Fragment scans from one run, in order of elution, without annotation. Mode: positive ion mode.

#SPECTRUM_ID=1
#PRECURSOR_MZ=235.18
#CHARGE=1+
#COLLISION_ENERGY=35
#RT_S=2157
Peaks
  86.11; 999

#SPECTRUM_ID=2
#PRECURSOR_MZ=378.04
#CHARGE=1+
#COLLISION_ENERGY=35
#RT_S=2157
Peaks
  309.96; 999

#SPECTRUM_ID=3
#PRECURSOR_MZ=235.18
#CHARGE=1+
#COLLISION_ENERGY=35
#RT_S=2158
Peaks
  86.11; 999

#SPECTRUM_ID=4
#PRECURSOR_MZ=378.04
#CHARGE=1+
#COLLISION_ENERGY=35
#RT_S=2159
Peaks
  309.99; 999

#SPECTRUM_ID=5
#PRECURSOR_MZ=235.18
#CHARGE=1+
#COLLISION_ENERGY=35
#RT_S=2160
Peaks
  86.10; 999

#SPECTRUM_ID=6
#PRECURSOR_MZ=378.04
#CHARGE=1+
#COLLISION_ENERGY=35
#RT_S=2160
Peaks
  309.98; 999

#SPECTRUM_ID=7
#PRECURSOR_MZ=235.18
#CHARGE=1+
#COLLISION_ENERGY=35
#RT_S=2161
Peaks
  86.08; 999

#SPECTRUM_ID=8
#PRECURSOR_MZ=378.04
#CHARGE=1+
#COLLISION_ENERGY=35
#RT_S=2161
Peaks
  309.96; 999

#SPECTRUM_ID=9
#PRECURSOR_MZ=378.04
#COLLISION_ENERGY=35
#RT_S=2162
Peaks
  309.98; 999

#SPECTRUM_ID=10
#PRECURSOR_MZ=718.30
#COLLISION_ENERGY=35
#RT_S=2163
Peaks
  405.09; 97
  488.42; 115
  496.56; 95
  533.20; 278
  555.19; 98
  556.25; 192
  571.36; 98
  589.23; 999
  632.06; 109
  662.26; 106
  673.28; 137
  674.16; 123
  699.31; 104
  700.21; 266

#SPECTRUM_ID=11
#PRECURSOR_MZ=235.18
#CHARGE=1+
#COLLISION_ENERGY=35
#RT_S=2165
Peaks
  86.10; 999

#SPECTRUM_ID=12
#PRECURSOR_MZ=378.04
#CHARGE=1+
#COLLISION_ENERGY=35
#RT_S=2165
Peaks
  309.95; 999

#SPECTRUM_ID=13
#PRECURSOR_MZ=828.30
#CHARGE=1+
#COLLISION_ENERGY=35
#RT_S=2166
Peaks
  283.14; 468
  307.10; 265
  339.11; 828
  349.11; 459
  357.24; 330
  363.14; 379
  381.23; 494
  405.13; 999
  423.23; 432
  429.13; 339
  447.17; 568
  509.06; 314
  533.05; 309
  551.18; 283

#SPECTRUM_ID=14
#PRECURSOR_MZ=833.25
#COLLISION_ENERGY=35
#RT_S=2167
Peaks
  541.24; 213
  585.22; 317
  703.33; 43
  745.28; 553
  747.26; 300
  789.26; 999
  815.26; 43

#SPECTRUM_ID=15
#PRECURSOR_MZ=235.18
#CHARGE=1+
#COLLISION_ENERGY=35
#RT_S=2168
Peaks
  86.08; 999

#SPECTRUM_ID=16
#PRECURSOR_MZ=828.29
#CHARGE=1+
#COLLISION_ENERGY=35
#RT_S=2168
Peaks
  283.15; 459
  339.11; 999
  349.26; 464
  357.11; 382
  363.22; 389
  381.14; 538
  405.12; 978
  423.17; 497
  429.19; 421
  447.16; 608
  509.15; 327
  527.12; 294
  533.09; 309
  551.04; 365

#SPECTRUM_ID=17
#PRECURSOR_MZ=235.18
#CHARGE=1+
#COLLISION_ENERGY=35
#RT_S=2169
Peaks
  86.07; 999

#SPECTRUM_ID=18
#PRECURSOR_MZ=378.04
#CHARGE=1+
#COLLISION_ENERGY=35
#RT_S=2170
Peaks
  309.95; 999

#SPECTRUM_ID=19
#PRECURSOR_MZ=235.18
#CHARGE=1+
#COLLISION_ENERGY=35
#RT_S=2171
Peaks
  86.09; 999

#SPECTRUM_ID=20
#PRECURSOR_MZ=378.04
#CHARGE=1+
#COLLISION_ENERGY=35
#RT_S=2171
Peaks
  309.99; 999

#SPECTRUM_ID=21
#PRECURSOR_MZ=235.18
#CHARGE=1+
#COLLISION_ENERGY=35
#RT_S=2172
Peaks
  86.10; 999

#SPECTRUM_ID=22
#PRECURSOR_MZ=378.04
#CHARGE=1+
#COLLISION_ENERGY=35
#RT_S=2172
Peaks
  310.00; 999

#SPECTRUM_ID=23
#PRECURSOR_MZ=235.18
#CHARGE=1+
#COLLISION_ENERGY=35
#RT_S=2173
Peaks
  86.09; 999

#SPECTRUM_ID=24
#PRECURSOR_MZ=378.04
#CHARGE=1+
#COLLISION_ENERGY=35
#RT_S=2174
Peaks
  309.99; 999

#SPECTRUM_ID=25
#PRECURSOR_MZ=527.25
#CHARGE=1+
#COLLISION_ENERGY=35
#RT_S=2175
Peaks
  441.28; 34
  465.30; 90
  483.31; 426
  509.27; 999

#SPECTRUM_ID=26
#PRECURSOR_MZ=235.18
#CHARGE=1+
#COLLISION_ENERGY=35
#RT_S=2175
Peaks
  86.08; 999

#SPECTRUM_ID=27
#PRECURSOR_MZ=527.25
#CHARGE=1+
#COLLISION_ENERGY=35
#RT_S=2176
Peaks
  441.31; 37
  465.37; 87
  483.30; 418
  509.26; 999

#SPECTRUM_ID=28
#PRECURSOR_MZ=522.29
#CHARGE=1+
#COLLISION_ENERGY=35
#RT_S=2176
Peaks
  342.32; 513
  361.28; 548
  409.22; 364
  411.35; 470
  413.30; 663
  423.08; 407
  465.46; 392
  466.32; 373
  477.32; 384
  478.33; 841
  479.39; 973
  487.70; 366
  503.85; 611
  505.28; 999

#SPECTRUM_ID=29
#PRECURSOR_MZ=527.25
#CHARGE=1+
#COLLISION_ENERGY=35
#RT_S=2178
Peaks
  441.34; 42
  465.40; 85
  483.30; 439
  509.26; 999

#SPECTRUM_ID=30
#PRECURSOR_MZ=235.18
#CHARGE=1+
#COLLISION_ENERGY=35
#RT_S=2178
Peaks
  86.08; 999

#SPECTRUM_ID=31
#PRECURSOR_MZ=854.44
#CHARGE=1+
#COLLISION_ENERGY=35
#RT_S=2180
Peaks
  301.12; 204
  302.18; 150
  358.22; 225
  459.37; 153
  477.31; 256
  495.34; 102
  628.28; 999
  639.34; 110
  691.37; 102
  692.20; 111
  783.36; 118
  810.11; 663
  811.35; 120
  836.18; 935

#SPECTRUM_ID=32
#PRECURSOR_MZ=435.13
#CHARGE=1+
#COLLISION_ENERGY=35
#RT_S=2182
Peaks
  349.17; 59
  373.20; 32
  391.19; 999

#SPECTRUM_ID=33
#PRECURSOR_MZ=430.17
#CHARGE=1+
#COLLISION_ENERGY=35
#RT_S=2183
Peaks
  137.15; 95
  161.14; 115
  187.22; 100
  189.11; 926
  207.06; 248
  230.19; 137
  231.11; 999
  248.04; 371
  248.96; 105
  255.10; 407
  266.10; 281
  273.09; 842
  359.14; 320
  377.11; 685

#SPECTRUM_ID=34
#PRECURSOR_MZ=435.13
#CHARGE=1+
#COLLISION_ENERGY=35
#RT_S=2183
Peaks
  349.15; 55
  391.16; 999

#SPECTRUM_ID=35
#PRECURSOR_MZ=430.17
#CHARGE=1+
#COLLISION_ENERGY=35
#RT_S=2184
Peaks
  127.05; 104
  137.09; 104
  161.14; 112
  187.10; 96
  189.10; 907
  207.16; 213
  231.03; 999
  248.07; 340
  249.04; 103
  255.13; 396
  266.05; 284
  273.10; 868
  359.08; 307
  377.04; 714

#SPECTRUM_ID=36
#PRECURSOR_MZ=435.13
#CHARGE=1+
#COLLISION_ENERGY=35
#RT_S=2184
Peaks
  349.16; 57
  373.11; 33
  391.16; 999

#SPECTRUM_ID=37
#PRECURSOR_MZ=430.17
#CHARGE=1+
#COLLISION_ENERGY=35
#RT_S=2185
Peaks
  126.99; 97
  137.05; 111
  161.15; 127
  189.08; 886
  207.06; 235
  230.25; 140
  231.15; 999
  248.05; 318
  249.02; 132
  255.17; 385
  266.14; 281
  273.16; 909
  359.01; 312
  377.04; 703

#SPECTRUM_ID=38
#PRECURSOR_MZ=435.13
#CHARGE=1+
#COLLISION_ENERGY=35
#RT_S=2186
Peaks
  349.16; 52
  373.17; 32
  391.14; 999

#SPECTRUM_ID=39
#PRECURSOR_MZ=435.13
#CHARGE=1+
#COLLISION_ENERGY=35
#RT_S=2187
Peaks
  349.22; 50
  373.23; 33
  391.15; 999

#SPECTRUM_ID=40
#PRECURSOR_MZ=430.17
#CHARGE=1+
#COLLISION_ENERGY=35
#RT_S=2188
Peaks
  127.05; 91
  137.09; 77
  161.10; 98
  189.16; 774
  207.07; 197
  230.98; 999
  248.08; 270
  249.00; 245
  255.09; 337
  266.11; 255
  273.17; 741
  359.01; 279
  377.10; 631
  395.01; 89

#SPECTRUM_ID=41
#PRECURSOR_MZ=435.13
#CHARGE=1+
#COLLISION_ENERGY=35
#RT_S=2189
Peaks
  271.07; 32
  349.14; 50
  373.10; 31
  391.15; 999

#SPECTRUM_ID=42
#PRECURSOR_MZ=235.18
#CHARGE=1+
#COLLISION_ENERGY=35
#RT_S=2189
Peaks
  86.10; 999

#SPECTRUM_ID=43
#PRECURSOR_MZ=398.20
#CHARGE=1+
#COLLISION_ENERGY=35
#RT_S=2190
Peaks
  241.21; 218
  276.19; 124
  295.13; 58
  307.08; 111
  313.22; 65
  324.14; 80
  325.18; 123
  329.13; 999
  330.22; 130
  342.16; 121
  363.13; 446
  370.20; 52
  380.25; 396
  381.20; 179

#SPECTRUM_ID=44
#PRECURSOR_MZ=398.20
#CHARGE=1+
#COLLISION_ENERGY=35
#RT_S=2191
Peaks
  241.16; 204
  276.11; 136
  295.15; 52
  307.24; 95
  313.22; 71
  324.13; 61
  325.24; 130
  329.15; 999
  330.15; 148
  342.18; 128
  363.13; 439
  370.26; 44
  380.21; 397
  381.19; 159

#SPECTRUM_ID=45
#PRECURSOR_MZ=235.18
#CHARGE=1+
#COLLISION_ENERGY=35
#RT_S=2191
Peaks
  86.10; 999

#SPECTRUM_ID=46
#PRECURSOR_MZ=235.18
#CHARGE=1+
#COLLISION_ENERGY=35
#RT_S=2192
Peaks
  86.09; 999

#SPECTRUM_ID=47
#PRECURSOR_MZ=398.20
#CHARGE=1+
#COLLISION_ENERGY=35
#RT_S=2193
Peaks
  241.16; 196
  276.19; 126
  295.03; 67
  307.12; 106
  313.19; 65
  324.18; 61
  325.16; 140
  329.13; 999
  330.16; 140
  342.14; 123
  354.21; 52
  363.14; 431
  380.21; 396
  381.26; 174

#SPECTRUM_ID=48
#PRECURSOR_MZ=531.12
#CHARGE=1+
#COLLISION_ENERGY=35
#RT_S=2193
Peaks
  283.08; 999

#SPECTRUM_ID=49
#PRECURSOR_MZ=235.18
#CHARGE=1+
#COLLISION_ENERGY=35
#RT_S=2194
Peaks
  86.09; 999

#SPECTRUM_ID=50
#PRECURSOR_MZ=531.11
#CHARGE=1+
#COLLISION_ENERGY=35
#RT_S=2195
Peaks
  283.10; 999

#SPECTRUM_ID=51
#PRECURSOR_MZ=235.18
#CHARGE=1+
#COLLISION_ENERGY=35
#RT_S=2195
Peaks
  86.11; 999

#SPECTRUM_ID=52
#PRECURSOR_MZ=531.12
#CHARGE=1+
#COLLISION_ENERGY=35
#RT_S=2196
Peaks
  283.09; 999

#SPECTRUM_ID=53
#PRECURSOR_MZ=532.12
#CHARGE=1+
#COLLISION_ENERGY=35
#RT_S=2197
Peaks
  283.10; 588
  284.10; 999

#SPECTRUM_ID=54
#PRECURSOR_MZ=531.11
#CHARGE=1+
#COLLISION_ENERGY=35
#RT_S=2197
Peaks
  283.08; 999

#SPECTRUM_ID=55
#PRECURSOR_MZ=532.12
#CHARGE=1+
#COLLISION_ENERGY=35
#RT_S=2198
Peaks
  283.16; 649
  284.12; 999

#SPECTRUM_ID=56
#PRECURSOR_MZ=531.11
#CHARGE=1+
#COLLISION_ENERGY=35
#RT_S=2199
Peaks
  283.10; 999

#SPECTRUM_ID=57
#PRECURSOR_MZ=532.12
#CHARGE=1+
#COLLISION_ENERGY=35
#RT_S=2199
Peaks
  283.17; 674
  284.12; 999

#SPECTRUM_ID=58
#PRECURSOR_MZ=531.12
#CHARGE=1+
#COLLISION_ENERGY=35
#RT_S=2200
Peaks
  283.08; 999

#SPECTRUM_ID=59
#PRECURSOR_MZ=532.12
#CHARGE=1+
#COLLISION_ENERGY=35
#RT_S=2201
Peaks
  283.16; 683
  284.11; 999

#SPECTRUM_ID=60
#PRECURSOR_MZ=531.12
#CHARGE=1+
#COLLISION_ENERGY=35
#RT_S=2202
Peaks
  283.10; 999

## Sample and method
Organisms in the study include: Glycyrrhiza glabra, Glycyrrhiza pallidiflora, Glycyrrhiza uralensis
Mass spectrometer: LTQ-FT (Thermo Fisher Scientific)
Sample: isolate: KDRI2022_SE34_GU0001; tissue: leaf; organism: Glycyrrhiza uralensis
Study: Comparison of leaf metabolits among Glycyrrhiza species
